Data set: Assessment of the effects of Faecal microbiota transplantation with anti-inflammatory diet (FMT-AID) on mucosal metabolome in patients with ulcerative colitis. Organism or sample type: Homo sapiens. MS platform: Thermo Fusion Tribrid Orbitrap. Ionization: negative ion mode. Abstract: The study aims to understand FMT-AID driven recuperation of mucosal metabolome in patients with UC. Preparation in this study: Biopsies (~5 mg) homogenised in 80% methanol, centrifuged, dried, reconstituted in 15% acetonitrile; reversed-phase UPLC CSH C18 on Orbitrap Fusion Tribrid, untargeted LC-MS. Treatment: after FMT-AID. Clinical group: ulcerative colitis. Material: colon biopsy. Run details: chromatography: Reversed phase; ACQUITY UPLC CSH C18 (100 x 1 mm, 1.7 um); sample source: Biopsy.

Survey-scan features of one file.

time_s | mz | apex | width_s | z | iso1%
128 | 378.063 | 3.1e4 | 14 | - | -
128 | 384.083 | 2.5e4 | 14 | - | -
128 | 390.994 | 2.4e4 | 11 | - | -
128 | 72.267 | 2.3e4 | 13 | - | -
128 | 385.991 | 2.3e4 | 14 | - | -
128 | 363.022 | 2.2e4 | 13 | - | -
128 | 268.064 | 2.1e4 | 11 | - | -
128 | 306.075 | 2.0e4 | 16 | - | -
128 | 375.015 | 1.9e4 | 18 | - | -
128 | 608.033 | 1.9e4 | 9 | - | -
128 | 363.013 | 1.7e4 | 13 | - | -
128 | 349.090 | 1.7e4 | 11 | - | -
128 | 72.268 | 1.4e4 | 9 | - | -
128 | 67.961 | 1.2e4 | 7 | - | -
129 | 289.937 | 2.0e5 | 48 | - | -
129 | 75.009 | 1.9e5 | 116 | - | -
129 | 342.988 | 1.4e5 | 14 | - | -
129 | 243.069 | 1.0e5 | 13 | - | -
129 | 243.070 | 9.8e4 | 14 | - | -
129 | 110.025 | 9.3e4 | 16 | - | -
129 | 377.957 | 9.3e4 | 18 | - | -
129 | 327.025 | 7.9e4 | 18 | - | -
129 | 188.057 | 7.6e4 | 27 | - | -
129 | 289.076 | 7.2e4 | 14 | - | -
129 | 404.976 | 6.4e4 | 16 | - | -
129 | 344.988 | 5.4e4 | 14 | - | -
129 | 140.035 | 4.7e4 | 18 | - | -
129 | 243.072 | 4.6e4 | 14 | - | -
129 | 145.924 | 4.3e4 | 124 | - | -
129 | 289.081 | 3.2e4 | 13 | - | -
129 | 306.072 | 3.0e4 | 16 | - | -
129 | 370.976 | 2.7e4 | 20 | - | -
129 | 393.942 | 2.5e4 | 14 | - | -
129 | 146.923 | 2.5e4 | 7 | - | -
129 | 317.063 | 2.5e4 | 13 | - | -
129 | 409.028 | 2.4e4 | 14 | - | -
129 | 333.059 | 2.4e4 | 13 | - | -
129 | 383.992 | 2.4e4 | 13 | - | -
129 | 325.986 | 2.0e4 | 11 | - | -
129 | 347.028 | 2.0e4 | 14 | - | -
129 | 259.008 | 1.9e4 | 37 | - | -
129 | 396.028 | 1.9e4 | 11 | - | -
129 | 371.991 | 1.7e4 | 11 | - | -
129 | 329.022 | 1.7e4 | 14 | - | -
129 | 445.945 | 1.6e4 | 9 | - | -
129 | 243.076 | 1.4e4 | 7 | - | -
129 | 277.068 | 1.2e4 | 11 | - | -
131 | 359.074 | 2.0e5 | 14 | 1 | 12
131 | 403.905 | 1.4e5 | 18 | - | -
131 | 367.928 | 1.3e5 | 20 | - | -
131 | 379.038 | 1.3e5 | 14 | - | -
131 | 405.902 | 1.3e5 | 18 | - | -
131 | 437.969 | 5.3e4 | 14 | - | -
131 | 455.974 | 5.1e4 | 14 | - | -
131 | 407.899 | 3.9e4 | 16 | - | -
131 | 243.053 | 3.6e4 | 16 | - | -
131 | 379.954 | 2.7e4 | 16 | - | -
131 | 369.009 | 2.2e4 | 13 | - | -
131 | 472.964 | 1.6e4 | 11 | - | -
131 | 130.937 | 1.5e4 | 9 | - | -
131 | 373.021 | 1.2e4 | 7 | - | -
133 | 122.025 | 3.6e4 | 374 | - | -
133 | 332.055 | 3.5e4 | 20 | - | -
135 | 473.075 | 1.0e5 | 18 | - | -
135 | 347.111 | 8.1e4 | 7 | - | -
135 | 271.058 | 2.5e4 | 55 | - | -
135 | 541.063 | 1.9e4 | 11 | - | -
136 | 185.963 | 1.7e5 | 12 | - | -
136 | 247.963 | 1.1e5 | 12 | - | -
136 | 202.966 | 9.2e4 | 10 | - | -
136 | 237.934 | 2.5e4 | 10 | - | -
136 | 177.021 | 1.9e4 | 114 | - | -
136 | 264.953 | 1.6e4 | 7 | - | -
136 | 227.905 | 1.5e4 | 10 | - | -
136 | 318.078 | 1.4e4 | 7 | - | -
136 | 186.963 | 1.4e4 | 7 | - | -
136 | 193.036 | 1.2e4 | 80 | - | -
138 | 171.028 | 1.6e5 | 10 | - | -
138 | 375.027 | 8.7e4 | 16 | - | -
138 | 363.108 | 8.2e4 | 14 | - | -
138 | 333.053 | 5.0e4 | 10 | - | -
138 | 374.122 | 4.0e4 | 9 | - | -
138 | 292.001 | 3.1e4 | 16 | - | -
138 | 326.982 | 2.9e4 | 16 | - | -
138 | 365.104 | 2.6e4 | 10 | - | -
138 | 293.008 | 2.5e4 | 14 | - | -
138 | 188.018 | 2.3e4 | 9 | - | -
138 | 295.009 | 2.1e4 | 14 | - | -
138 | 232.998 | 2.1e4 | 9 | - | -
138 | 432.031 | 1.9e4 | 10 | - | -
138 | 443.015 | 1.8e4 | 12 | - | -
138 | 401.040 | 1.6e4 | 7 | - | -
138 | 305.021 | 1.6e4 | 10 | - | -
138 | 316.110 | 1.5e4 | 7 | - | -
138 | 431.096 | 1.4e4 | 10 | - | -
138 | 380.099 | 1.4e4 | 9 | - | -
138 | 163.025 | 1.0e4 | 26 | - | -
140 | 406.106 | 1.6e5 | 12 | 1 | 14
140 | 130.087 | 1.5e5 | 17 | - | -
140 | 276.018 | 1.5e5 | 16 | 1 | 9
140 | 181.938 | 8.2e4 | 48 | - | -
140 | 360.100 | 7.7e4 | 14 | - | -
140 | 412.062 | 6.3e4 | 14 | - | -
140 | 326.973 | 5.5e4 | 17 | - | -
140 | 474.093 | 3.2e4 | 12 | - | -
140 | 491.195 | 2.6e4 | 9 | - | -
140 | 264.982 | 2.6e4 | 14 | - | -
140 | 423.096 | 2.4e4 | 12 | - | -
140 | 260.046 | 2.0e4 | 12 | - | -
140 | 344.006 | 1.9e4 | 16 | - | -
140 | 175.061 | 1.8e4 | 23 | - | -
140 | 104.021 | 1.6e4 | 94 | - | -
140 | 239.068 | 1.6e4 | 10 | - | -
140 | 128.072 | 1.4e4 | 14 | - | -
140 | 198.075 | 1.4e4 | 10 | - | -
140 | 248.011 | 1.2e4 | 7 | - | -
140 | 284.026 | 1.2e4 | 9 | - | -
140 | 100.926 | 1.2e4 | 23 | - | -
140 | 229.902 | 1.1e4 | 17 | - | -
140 | 157.087 | 1.0e4 | 24 | - | -
142 | 166.999 | 2.1e5 | 44 | 1 | 7
142 | 321.016 | 1.7e5 | 16 | 1 | 12
142 | 191.947 | 8.4e4 | 41 | - | -
142 | 169.014 | 4.1e4 | 32 | - | -
142 | 215.029 | 3.5e4 | 14 | - | -
142 | 280.014 | 3.5e4 | 19 | - | -
142 | 213.010 | 3.4e4 | 12 | - | -
142 | 338.007 | 3.2e4 | 16 | - | -
142 | 231.020 | 3.1e4 | 16 | - | -
142 | 317.022 | 2.9e4 | 14 | - | -
142 | 290.930 | 2.1e4 | 10 | - | -
142 | 265.989 | 1.9e4 | 12 | - | -
142 | 428.088 | 1.8e4 | 9 | - | -
142 | 259.934 | 1.8e4 | 26 | - | -
142 | 414.929 | 1.6e4 | 14 | - | -
142 | 412.072 | 1.6e4 | 9 | - | -
142 | 175.969 | 1.6e4 | 35 | - | -
142 | 285.032 | 1.5e4 | 9 | - | -
142 | 283.975 | 1.5e4 | 10 | - | -
142 | 413.106 | 1.4e4 | 10 | - | -
142 | 148.970 | 1.3e4 | 14 | - | -
142 | 386.025 | 1.3e4 | 19 | - | -
142 | 273.015 | 1.2e4 | 10 | - | -
142 | 181.918 | 1.2e4 | 12 | - | -
142 | 405.994 | 1.1e4 | 9 | - | -
143 | 175.025 | 2.2e5 | 16 | - | -
143 | 129.976 | 1.7e5 | 53 | - | -
143 | 161.046 | 1.1e5 | 12 | - | -
143 | 88.040 | 1.1e5 | 14 | - | -
143 | 161.914 | 9.9e4 | 24 | - | -
143 | 123.009 | 6.8e4 | 137 | - | -
143 | 198.039 | 6.4e4 | 16 | - | -
143 | 126.905 | 5.5e4 | 82 | - | -
143 | 251.977 | 5.4e4 | 16 | - | -
143 | 103.920 | 4.8e4 | 108 | - | -
143 | 157.014 | 3.7e4 | 16 | - | -
143 | 324.993 | 3.1e4 | 16 | - | -
143 | 346.941 | 2.7e4 | 17 | - | -
143 | 145.014 | 2.4e4 | 105 | - | -
143 | 319.037 | 2.1e4 | 12 | - | -
143 | 408.007 | 2.0e4 | 49 | - | -
143 | 248.922 | 1.9e4 | 35 | - | -
143 | 394.960 | 1.9e4 | 14 | - | -
143 | 438.987 | 1.8e4 | 16 | - | -
143 | 346.006 | 1.7e4 | 16 | - | -
143 | 360.064 | 1.4e4 | 7 | - | -
143 | 421.007 | 1.3e4 | 52 | - | -
143 | 189.021 | 1.0e4 | 24 | - | -
145 | 171.947 | 4.8e4 | 108 | - | -
145 | 389.004 | 4.5e4 | 17 | - | -
145 | 236.878 | 3.2e4 | 138 | - | -
145 | 214.880 | 2.9e4 | 28 | - | -
145 | 342.998 | 2.5e4 | 16 | - | -
145 | 229.977 | 2.5e4 | 12 | - | -
145 | 212.974 | 2.3e4 | 10 | - | -
145 | 238.913 | 2.0e4 | 76 | - | -
145 | 292.927 | 1.9e4 | 10 | - | -
145 | 84.009 | 1.8e4 | 97 | - | -
145 | 274.974 | 1.7e4 | 14 | - | -
145 | 437.944 | 1.7e4 | 14 | - | -
145 | 188.010 | 1.3e4 | 9 | - | -
147 | 199.982 | 9.5e4 | 26 | - | -
147 | 204.943 | 5.3e4 | 67 | - | -
147 | 207.919 | 3.5e4 | 51 | - | -
147 | 214.929 | 2.8e4 | 30 | - | -
147 | 142.925 | 2.7e4 | 91 | - | -
147 | 174.002 | 1.6e4 | 21 | - | -
147 | 212.981 | 1.4e4 | 21 | - | -
147 | 104.928 | 1.4e4 | 24 | - | -
147 | 234.963 | 1.3e4 | 19 | - | -
147 | 174.077 | 1.2e4 | 9 | - | -
147 | 137.892 | 1.1e4 | 17 | - | -
147 | 112.041 | 1.0e4 | 14 | - | -
149 | 152.986 | 1.3e5 | 86 | - | -
149 | 252.917 | 9.0e4 | 51 | - | -
149 | 222.830 | 4.4e4 | 17 | - | -
149 | 224.922 | 4.3e4 | 51 | - | -
149 | 103.004 | 2.2e4 | 114 | - | -
149 | 242.888 | 2.1e4 | 30 | - | -
149 | 234.953 | 2.0e4 | 45 | - | -
